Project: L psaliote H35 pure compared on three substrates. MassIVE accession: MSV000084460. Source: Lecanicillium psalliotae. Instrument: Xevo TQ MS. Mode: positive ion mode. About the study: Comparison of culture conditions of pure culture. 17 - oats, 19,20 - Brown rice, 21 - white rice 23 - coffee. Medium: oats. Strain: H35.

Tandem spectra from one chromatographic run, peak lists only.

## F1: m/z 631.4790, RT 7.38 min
++++ [over 70%]: 353.2285	559.3900
+++ [30 to 70%]: 515.4129
++ [10 to 30%]: 177.1299	275.1898	293.1755	305.2649	337.2831	358.3732	418.3084	506.5643	541.4572	613.4754	614.4800

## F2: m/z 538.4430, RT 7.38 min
++++ [over 70%]: 283.2630
++ [10 to 30%]: 284.2673
+ [up to 10%]: 89.0580	121.1043	128.9925	282.2823	299.0168	310.1640	327.2006	425.3066	521.4870	521.5296	522.4398	536.5894

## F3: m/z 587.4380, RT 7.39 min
++++ [over 70%]: 177.0551	461.3263	491.3736
+++ [30 to 70%]: 145.0361	173.1256	259.1988	311.3106	322.3055	328.2669	389.3105	491.3219	546.2908	559.3630	569.4263

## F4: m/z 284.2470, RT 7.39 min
++++ [over 70%]: 88.0743	95.0892	135.1180	203.1008
+++ [30 to 70%]: 123.1176	153.1742	170.9931	173.1357	177.8790	179.1071	219.1386	250.1802	253.1623	268.2153

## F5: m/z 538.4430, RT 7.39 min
++++ [over 70%]: 283.2646
+++ [30 to 70%]: 133.0891	439.8683	497.2712	497.3126
++ [10 to 30%]: 89.0629	123.1131	163.1077	164.1089	273.1439	393.3213	422.3248	464.2867	499.3319

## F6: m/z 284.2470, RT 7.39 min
++++ [over 70%]: 213.1327
+++ [30 to 70%]: 81.0671	115.9675	123.1190	130.1204	172.1775	197.1307
++ [10 to 30%]: 97.0992	109.1019	156.1330	165.0949	183.0844	203.0689	242.1339

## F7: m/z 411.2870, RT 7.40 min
++++ [over 70%]: 109.1047	135.0780
+++ [30 to 70%]: 81.0699	173.1340	209.1259	237.1631	249.1319	367.1428	367.1637
++ [10 to 30%]: 149.1310	369.2689	373.2338	373.2509	395.2911

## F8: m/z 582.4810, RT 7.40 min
++++ [over 70%]: 171.1123	283.2592
+++ [30 to 70%]: 95.0832	119.0859	133.0832	133.0942	183.1209	184.1668	187.1091	275.1711	284.2696	291.1928	371.2297	391.2536

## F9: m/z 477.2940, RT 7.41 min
++++ [over 70%]: 477.2987
+ [up to 10%]: 217.0454	218.0517	431.2932	432.2771	436.2819	445.2648	459.2857	462.2761	463.2776

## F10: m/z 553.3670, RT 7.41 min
++++ [over 70%]: 511.2938
+++ [30 to 70%]: 512.2987
+ [up to 10%]: 481.2782	489.3007	490.3026	513.3049	521.3160	522.3209

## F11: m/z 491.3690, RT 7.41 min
++++ [over 70%]: 434.2541	491.3750
+++ [30 to 70%]: 378.1911
++ [10 to 30%]: 109.1023	263.2369	322.1278	377.1816	433.2478	435.2612
+ [up to 10%]: 311.2374	321.1268	377.2064	379.1971	461.3080

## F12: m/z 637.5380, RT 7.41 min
++++ [over 70%]: 116.0620	135.1217	354.3391	361.2416	526.4005	546.4362	605.3801
+++ [30 to 70%]: 73.0243	279.2180	339.2415	342.2367	362.2453	471.2382	548.3362

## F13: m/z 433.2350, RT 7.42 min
++++ [over 70%]: 377.1884
+++ [30 to 70%]: 321.1198	378.1853
++ [10 to 30%]: 179.0663	217.2635	219.1077	230.0730	233.1230	283.2592	393.2925	396.3075
+ [up to 10%]: 203.1800	283.1602	313.1657

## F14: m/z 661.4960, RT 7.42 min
++++ [over 70%]: 597.4433
+++ [30 to 70%]: 383.2199	598.4557
++ [10 to 30%]: 299.0708	301.2131	319.2251	320.2375	365.2013	383.2371	384.1850	391.9767	485.3536	489.3607	634.5058

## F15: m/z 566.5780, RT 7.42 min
++++ [over 70%]: 184.1715	527.2839
+++ [30 to 70%]: 328.3214	382.3760	525.3337
++ [10 to 30%]: 147.1160	170.1557	185.1764	368.3386	392.8431	439.3080	527.3109	541.5168	550.4869

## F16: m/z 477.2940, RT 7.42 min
++++ [over 70%]: 477.2967
+ [up to 10%]: 133.0981	217.0461	218.0495	431.2925	432.2985	436.3361	439.2650	445.2765	462.2718	463.2773

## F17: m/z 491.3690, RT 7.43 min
++++ [over 70%]: 434.2528
++ [10 to 30%]: 378.1794	435.2577	491.3755
+ [up to 10%]: 83.0481	127.1135	283.1352	316.1720	322.1269	378.1987	379.1946	433.2374	451.3185	452.3148

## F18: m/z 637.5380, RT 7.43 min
++++ [over 70%]: 333.1812
+++ [30 to 70%]: 81.0786	279.2310	327.3321	343.2332	597.3248	598.3368	607.4041	637.5366
++ [10 to 30%]: 163.0989	361.2399	381.1701	508.4106	598.3024

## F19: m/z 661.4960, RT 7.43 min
++++ [over 70%]: 597.4385
+++ [30 to 70%]: 383.2212	597.4637	598.4512	629.4365
++ [10 to 30%]: 319.2264	487.3344	551.3272	579.4521	580.4254	590.4103
+ [up to 10%]: 337.2596	484.3510	645.4696

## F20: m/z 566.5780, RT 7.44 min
++++ [over 70%]: 525.3082
++ [10 to 30%]: 109.0945	184.1671	185.1705	282.2971	528.3782	540.5084	540.5426	541.5151	550.5439
+ [up to 10%]: 184.1803	195.0477	331.2293	462.9530

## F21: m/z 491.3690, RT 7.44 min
++++ [over 70%]: 309.2481	491.3719
+++ [30 to 70%]: 203.1077	434.2623	451.3115
++ [10 to 30%]: 161.1337	165.0879	170.9943	177.0541	243.1456	283.1347	435.2579	452.3323	453.2994

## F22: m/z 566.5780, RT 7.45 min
++++ [over 70%]: 525.3106	526.3101	540.5117
+++ [30 to 70%]: 184.1669	310.2000	438.4030	541.5206	550.4736
++ [10 to 30%]: 107.0864	277.2130	336.3330	527.2843	549.5231	550.5026

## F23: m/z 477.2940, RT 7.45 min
++++ [over 70%]: 477.2959
+ [up to 10%]: 83.0901	149.1315	173.1335	179.1082	199.1287	206.0812	239.1464	415.3622	435.1688	435.2925	439.2540	459.2088	461.2949

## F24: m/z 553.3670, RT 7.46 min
++++ [over 70%]: 95.0884	170.1537	171.1586	514.3641
+++ [30 to 70%]: 135.1181	147.1160	256.0904	323.0849	424.3733	440.3864	511.3323
++ [10 to 30%]: 375.2627	471.3402	551.4137

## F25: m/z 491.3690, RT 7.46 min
++++ [over 70%]: 464.7477	491.3732
+++ [30 to 70%]: 137.1388	163.1461	283.1279	297.1797	367.4324	435.2609	449.3096	453.3633	461.3111	462.3219
++ [10 to 30%]: 94.0754	263.2324

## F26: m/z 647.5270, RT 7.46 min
++++ [over 70%]: 279.2280	587.4213	631.4962
+++ [30 to 70%]: 81.0667	195.1434	277.2122	278.2166	333.1358	335.1377	339.2768	350.2388	353.2574	411.3218	615.3883

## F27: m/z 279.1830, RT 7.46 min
++++ [over 70%]: 201.0479
+++ [30 to 70%]: 187.1416
++ [10 to 30%]: 81.0686	96.0863	121.1084	201.0289	261.2188	263.2325
+ [up to 10%]: 93.0699	94.0741	109.1000	148.1216	159.1161	195.1114

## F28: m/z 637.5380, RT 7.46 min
++++ [over 70%]: 279.2309	283.2686	344.2615	597.3217
+++ [30 to 70%]: 95.0488	147.1210	277.2147	298.2447	342.3079	429.2887	460.1210	476.3713	597.3636	607.3904

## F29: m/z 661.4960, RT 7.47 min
++++ [over 70%]: 383.2130	661.5029
+++ [30 to 70%]: 206.1189	338.2769	351.2289	383.2326	597.4389	598.4413
++ [10 to 30%]: 107.0914	121.0587	205.0695	379.1886	384.2224	522.3663

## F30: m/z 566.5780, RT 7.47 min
++++ [over 70%]: 438.4042	540.5051
+++ [30 to 70%]: 170.1611
++ [10 to 30%]: 107.0830	127.1116	170.1495	286.2507	440.4115	456.3995	525.3113	526.3110	541.5162	541.5540	550.4974

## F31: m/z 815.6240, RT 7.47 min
++++ [over 70%]: 519.2917
+++ [30 to 70%]: 520.3021	537.3008
++ [10 to 30%]: 521.2955	538.3030	757.8641

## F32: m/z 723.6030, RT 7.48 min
++++ [over 70%]: 597.4475
+++ [30 to 70%]: 598.4479
++ [10 to 30%]: 119.0843	304.2320	351.2562	353.2686	395.2667	439.2155	567.3728	598.4258	599.4649	705.5177	706.5063	707.4310

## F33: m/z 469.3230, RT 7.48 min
++++ [over 70%]: 469.3296
++ [10 to 30%]: 319.2231	417.2231
+ [up to 10%]: 152.0768	305.0945	319.1124	320.2184	321.2311	322.2361	335.1599	361.1640	361.3900	429.2763	431.2911

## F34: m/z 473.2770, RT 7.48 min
++++ [over 70%]: 417.2201
+++ [30 to 70%]: 361.1568	362.1572
++ [10 to 30%]: 305.0872	361.1399	418.2280	435.2981
+ [up to 10%]: 166.0937	169.0978	175.1513	263.0452	378.2224	471.3615	473.2734

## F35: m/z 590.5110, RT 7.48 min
++++ [over 70%]: 232.2238	460.3883
+++ [30 to 70%]: 94.0754	177.0540	181.0314	231.2008	231.2147	247.1924	257.2524	261.2167	324.2726	326.2884	334.2370	455.3066

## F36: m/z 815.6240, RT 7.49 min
++++ [over 70%]: 519.2917
+++ [30 to 70%]: 537.3001
++ [10 to 30%]: 520.2966	538.3027

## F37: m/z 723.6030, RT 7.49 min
++++ [over 70%]: 597.4505
+++ [30 to 70%]: 319.2199	323.1951	409.3059	597.4279	598.4392	598.4564	623.4031	662.7488
++ [10 to 30%]: 245.2231	320.2245	324.1996	353.2633	507.3744

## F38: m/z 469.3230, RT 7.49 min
++++ [over 70%]: 469.3283
+++ [30 to 70%]: 417.2115
++ [10 to 30%]: 319.2260
+ [up to 10%]: 109.0621	139.0367	172.1131	205.1191	263.1104	265.2036	368.3593	408.2991	429.2448	429.2930	431.2832

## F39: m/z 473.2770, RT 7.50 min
++++ [over 70%]: 417.2126
+++ [30 to 70%]: 417.2265
++ [10 to 30%]: 219.1062	263.0416	307.1018	418.2125	418.2538	431.2789	433.3109	435.2839	435.3061	435.3542
+ [up to 10%]: 267.2142	273.1478

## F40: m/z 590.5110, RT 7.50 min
++++ [over 70%]: 187.1083
+++ [30 to 70%]: 95.0894	112.9833	139.0080	145.1027	161.1296	210.1835	236.1381	241.2012	259.2006	260.2033	275.2021	334.2578	543.3206

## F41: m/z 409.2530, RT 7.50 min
++++ [over 70%]: 205.1156	271.2055	375.3236
+++ [30 to 70%]: 138.1273	232.2782	245.1510	341.2543
++ [10 to 30%]: 157.1176	167.1269	169.0954	183.1106	265.1581	369.1609	394.3441

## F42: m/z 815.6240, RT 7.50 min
++++ [over 70%]: 519.2899	537.3004
++ [10 to 30%]: 520.2974	538.3033

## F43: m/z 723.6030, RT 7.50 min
++++ [over 70%]: 597.4466
++ [10 to 30%]: 262.2450	319.2247	445.2400
+ [up to 10%]: 268.2309	301.2169	371.1601	372.2523	445.2063	476.2768	661.4980	686.4373	691.4355	721.4899

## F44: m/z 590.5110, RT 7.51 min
++++ [over 70%]: 259.2035
+++ [30 to 70%]: 169.1295	249.2231	291.1911	313.2743	314.2758	333.2379	336.0542	487.3753
++ [10 to 30%]: 156.9779	242.2016	275.1996	533.6463	552.3102

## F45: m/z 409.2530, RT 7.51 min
++++ [over 70%]: 251.1806	253.1909
+++ [30 to 70%]: 175.1418	199.1471	203.1028	203.1779	213.2096	227.1429	231.2139	390.8461
++ [10 to 30%]: 121.0999	160.1205	246.2300	371.2079

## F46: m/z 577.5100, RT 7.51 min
++++ [over 70%]: 338.2613
+++ [30 to 70%]: 109.1057	126.0989	245.2321	277.2094	279.2253	279.2392	302.0880
++ [10 to 30%]: 95.0899	117.0885	133.0952	182.1560	299.2660	301.2971

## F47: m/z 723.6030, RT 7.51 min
++++ [over 70%]: 597.4572
+++ [30 to 70%]: 445.2210	593.3934	598.4609
++ [10 to 30%]: 162.1370	289.1361	294.1240	319.2314	354.2543	446.2387	556.2148	579.4653	597.4285	679.5319

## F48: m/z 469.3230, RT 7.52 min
++++ [over 70%]: 417.2193	429.2446	462.2548	469.3212
+++ [30 to 70%]: 116.0523	212.0911	309.1834	317.1329	357.3532	425.3207	425.3380	427.2656	431.2862	435.3534

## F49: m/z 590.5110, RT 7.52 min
++++ [over 70%]: 313.2768
+++ [30 to 70%]: 149.1319	171.1221	175.1460	259.2088
++ [10 to 30%]: 95.0522	145.1018	160.1197	241.2018	309.1016	313.1790	314.2680	411.3128	537.4330

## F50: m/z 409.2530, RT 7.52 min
++++ [over 70%]: 356.2366
+++ [30 to 70%]: 95.0875	135.1220	138.0550	191.1742	217.1603	299.3167	353.3165	391.0917	395.3730
++ [10 to 30%]: 174.1136	225.1676	247.1424	313.1149

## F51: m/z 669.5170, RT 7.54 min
++++ [over 70%]: 317.2106
+++ [30 to 70%]: 373.2285	373.2477	652.4569
++ [10 to 30%]: 153.0872	184.0739	283.2599	319.2178	332.1789	637.4559

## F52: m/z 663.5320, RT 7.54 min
++++ [over 70%]: 184.0747
+++ [30 to 70%]: 217.1102	351.2169	387.2000
++ [10 to 30%]: 177.1070	283.2663	291.1638	337.2243	462.2596	494.4697	500.0060	503.3768	645.4610	650.0945

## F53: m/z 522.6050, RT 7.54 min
++++ [over 70%]: 522.5976
+ [up to 10%]: 89.0619	133.1021	262.1390	327.1973	480.2734	480.3518	481.2738	482.2879	483.3265	483.3430	485.3477	489.3538	490.3344

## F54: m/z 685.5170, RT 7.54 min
++++ [over 70%]: 354.2190
+++ [30 to 70%]: 119.0905	158.0774	295.1599	317.2153	334.2063	361.1702	377.2378	560.3523	627.4699	645.5256	669.4597
++ [10 to 30%]: 282.0398	408.2268

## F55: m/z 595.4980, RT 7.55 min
++++ [over 70%]: 272.2733
+++ [30 to 70%]: 97.0977	121.0992	131.0864	133.0849	162.1407	199.1398	220.1422	318.2350	433.2071	476.3655	503.4101	567.5150
++ [10 to 30%]: 169.0974

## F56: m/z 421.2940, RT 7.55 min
++++ [over 70%]: 165.0899	331.2093
+++ [30 to 70%]: 110.1083	121.1070	123.1227	149.1267	167.0749	189.1711	201.1348	289.0080	313.2247	366.2361	393.3141	405.2929

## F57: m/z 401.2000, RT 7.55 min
++++ [over 70%]: 345.1598
+++ [30 to 70%]: 349.2208
++ [10 to 30%]: 69.0718	89.0617	111.0841	271.2039	276.7922	289.1388	289.2899	294.2491	346.1803	359.3022	360.0778	386.3449

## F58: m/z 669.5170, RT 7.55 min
++++ [over 70%]: 317.2079
+++ [30 to 70%]: 373.2368
++ [10 to 30%]: 149.0611	253.2496	319.2259	375.2592	657.5326

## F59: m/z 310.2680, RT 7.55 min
++++ [over 70%]: 275.2745	293.2844
+++ [30 to 70%]: 149.1342	276.2758
++ [10 to 30%]: 81.0711	93.0731	97.1011	107.0870	121.1036	135.1187	177.1654	205.1926	219.2102	294.2887

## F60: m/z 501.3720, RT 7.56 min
++++ [over 70%]: 501.3673
++ [10 to 30%]: 463.2810
+ [up to 10%]: 165.0846	189.1633	319.2117	319.2255	353.2602	353.2866	369.2743	461.3038	462.3102	463.3306	464.2858	464.3076

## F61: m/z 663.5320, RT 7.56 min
++++ [over 70%]: 125.0894
+++ [30 to 70%]: 137.1373	184.0713	351.2205	383.2242	623.3472	625.4176
++ [10 to 30%]: 279.1545	296.1554	352.2173	355.2928	407.2349	608.3901	645.4572

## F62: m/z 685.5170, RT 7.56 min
++++ [over 70%]: 275.2202	333.2036	557.3915
+++ [30 to 70%]: 95.0859	184.0734	289.2774	299.2735	376.2649	455.2516	560.3621	561.3659	583.3881	629.3298	641.4355

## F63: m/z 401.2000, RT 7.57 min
++++ [over 70%]: 145.0931	261.2154
+++ [30 to 70%]: 172.1046	187.1477	197.0939	237.1858	283.2753	345.1623
++ [10 to 30%]: 177.1337	261.2480	283.2086	347.1471	365.2763	383.2201

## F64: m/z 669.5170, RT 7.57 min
++++ [over 70%]: 317.2111	373.2297	667.4544
+++ [30 to 70%]: 318.2068	333.1039	373.2440	375.2487	605.3650	637.3976
++ [10 to 30%]: 317.1940

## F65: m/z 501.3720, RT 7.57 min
++++ [over 70%]: 501.3757
++ [10 to 30%]: 463.2810
+ [up to 10%]: 246.1069	276.1356	457.2831	458.2975	459.3127	460.2963	461.3058	461.3603	463.3168	463.5237	485.3745	491.4957

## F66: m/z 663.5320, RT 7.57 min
++++ [over 70%]: 184.0743	663.5248
+++ [30 to 70%]: 380.2204	460.3904	489.2784	489.3595	491.3699	507.3642	552.3408	623.3418
++ [10 to 30%]: 131.0889	399.3139	505.3868	547.3589

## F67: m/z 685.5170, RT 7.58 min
++++ [over 70%]: 152.0415	269.1822	349.1959	395.2113	571.4453
+++ [30 to 70%]: 338.2769	339.2937	373.0262	391.2471	405.2223	483.3755	557.3757	655.4214	669.4485

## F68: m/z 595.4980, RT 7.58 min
++++ [over 70%]: 426.3387	466.4209	595.4956
+++ [30 to 70%]: 149.1300	212.1776	299.1971	301.1951	464.4006	539.4266	541.4768	555.3102	566.5179	580.4381	593.7618

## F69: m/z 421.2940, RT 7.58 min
++++ [over 70%]: 165.0898	165.1008	229.1410	366.2604	381.3015	403.3001
+++ [30 to 70%]: 159.1200	185.1338	217.1176	217.1266	231.1355	258.1643	376.2289	381.1020

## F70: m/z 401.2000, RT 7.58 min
++++ [over 70%]: 109.1055	206.1944	246.1200
+++ [30 to 70%]: 81.0728	107.0894	175.1503	195.1057	279.2449	333.1673	341.2527	349.2189	360.2534	385.3157	387.3673

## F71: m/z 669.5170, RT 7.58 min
++++ [over 70%]: 317.2127	373.2408	375.2451
+++ [30 to 70%]: 133.0825	375.2622	376.2579	477.3371	529.3998	659.5931	667.4582

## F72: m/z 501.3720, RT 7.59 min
++++ [over 70%]: 501.3695
+ [up to 10%]: 197.0730	271.2362	293.2315	330.7791	333.2156	371.3307	390.3064	411.3326	445.3688	447.2702	463.2859	463.3131	497.9014

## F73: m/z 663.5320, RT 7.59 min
++++ [over 70%]: 261.0676	547.3546	613.4913
+++ [30 to 70%]: 159.1215	184.0698	267.0722	337.2809	359.3347	421.3306	503.3745	547.3284	655.3371	661.5020	663.5352

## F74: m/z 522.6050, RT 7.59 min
++++ [over 70%]: 163.1136	480.2743	480.3179
+++ [30 to 70%]: 111.1147	122.1051	209.1099	481.2908	481.3256
++ [10 to 30%]: 119.0877	313.2722	402.3394	482.1779	487.4257	489.3686

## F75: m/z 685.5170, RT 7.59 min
++++ [over 70%]: 647.4196
+++ [30 to 70%]: 227.1281	333.1942	341.0181	347.1765	389.2281	390.2618	391.1495	406.1797	407.2329	409.2438	413.2122	653.4617	683.4428

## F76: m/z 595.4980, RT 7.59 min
++++ [over 70%]: 157.1035
+++ [30 to 70%]: 97.0554	133.0999	146.0332	170.1538	200.1701	311.2805	311.3261	315.2409	318.2485	395.3208	437.3946	483.3180	583.3821

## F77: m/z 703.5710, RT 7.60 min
++++ [over 70%]: 351.2511	407.2727
+++ [30 to 70%]: 399.1897

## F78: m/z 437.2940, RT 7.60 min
++++ [over 70%]: 179.0704
++ [10 to 30%]: 205.1202	219.1008
+ [up to 10%]: 109.1024	119.0832	121.1033	133.1027	147.1187	149.1325	165.0904	180.0748	199.1453	203.0995	419.2951

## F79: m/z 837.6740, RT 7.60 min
++++ [over 70%]: 523.3223	524.3187	555.3154
++ [10 to 30%]: 337.2220	398.2493	821.5844

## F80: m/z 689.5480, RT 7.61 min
++++ [over 70%]: 335.2176	409.2394	409.2790
+++ [30 to 70%]: 107.0821	317.2517	339.2503	353.1424	353.2372	375.2444	407.2480	407.2734	453.1786	479.3496	503.3616

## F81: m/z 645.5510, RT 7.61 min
++++ [over 70%]: 367.2449	613.4762
+++ [30 to 70%]: 131.0883	147.1202	163.1505	178.0551	335.2483	335.2653	353.2346
++ [10 to 30%]: 105.0675	165.1275	231.2113	323.2617	366.1887

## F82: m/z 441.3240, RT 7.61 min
++++ [over 70%]: 139.0748	149.1376	191.1063	237.1550	423.3267
+++ [30 to 70%]: 77.0398	153.0924	165.0870	181.0868	246.1321	263.1617	277.1843	283.1609	305.2066

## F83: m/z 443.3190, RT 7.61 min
++++ [over 70%]: 68.0554	79.9947	190.1329	192.1773	227.1655	241.0798	385.2787	386.2729	391.3582	427.3582	428.3746
+++ [30 to 70%]: 83.0848	149.1303	187.1426

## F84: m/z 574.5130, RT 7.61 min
++++ [over 70%]: 163.0423	279.2255	537.2933
+++ [30 to 70%]: 175.1528	193.1669	528.2262
++ [10 to 30%]: 133.0942	161.1282	189.1636	262.2492	277.2180	322.2442	517.4267	555.4470

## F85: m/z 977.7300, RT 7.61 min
++++ [over 70%]: 405.1502
+++ [30 to 70%]: 538.6088	598.4927	635.4564	683.3578	697.3270	885.1657
++ [10 to 30%]: 81.0687	289.2177	467.2736	478.3351	511.3302	583.3865	684.3566

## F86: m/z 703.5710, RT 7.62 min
++++ [over 70%]: 399.1895
+++ [30 to 70%]: 351.2453
++ [10 to 30%]: 351.2625	352.2549	400.1978	407.2762

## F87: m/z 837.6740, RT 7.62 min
++++ [over 70%]: 523.3255
+++ [30 to 70%]: 522.7733	523.3065	524.3176
++ [10 to 30%]: 215.1230	337.2378	548.2678	555.3053	707.5195	835.5581

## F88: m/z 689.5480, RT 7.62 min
++++ [over 70%]: 154.9984	353.2224	410.2196	630.4474
+++ [30 to 70%]: 187.0000	335.2164	336.2160	339.2580	378.2742	409.2531	505.3561	572.4000	573.3189	662.4050

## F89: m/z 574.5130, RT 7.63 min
++++ [over 70%]: 537.3085
+ [up to 10%]: 95.0847	119.0820	121.0973	133.1007	135.0428	161.1376	217.1933	249.2193	253.1931	278.2191	391.3281	493.4088	532.2598

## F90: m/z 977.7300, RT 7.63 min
++++ [over 70%]: 697.3613	698.3282	788.5775	977.7419
+++ [30 to 70%]: 89.0572	183.0578	237.0737	297.1165	415.1956	632.3865	735.3008	816.5273	817.5562	859.4268

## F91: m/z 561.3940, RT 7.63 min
++++ [over 70%]: 521.2985	522.5980
+++ [30 to 70%]: 223.2471	245.2282	525.4139
++ [10 to 30%]: 95.0825	166.1735	175.1395	262.2287	272.2625	273.1859	280.2326	320.2544	463.3603
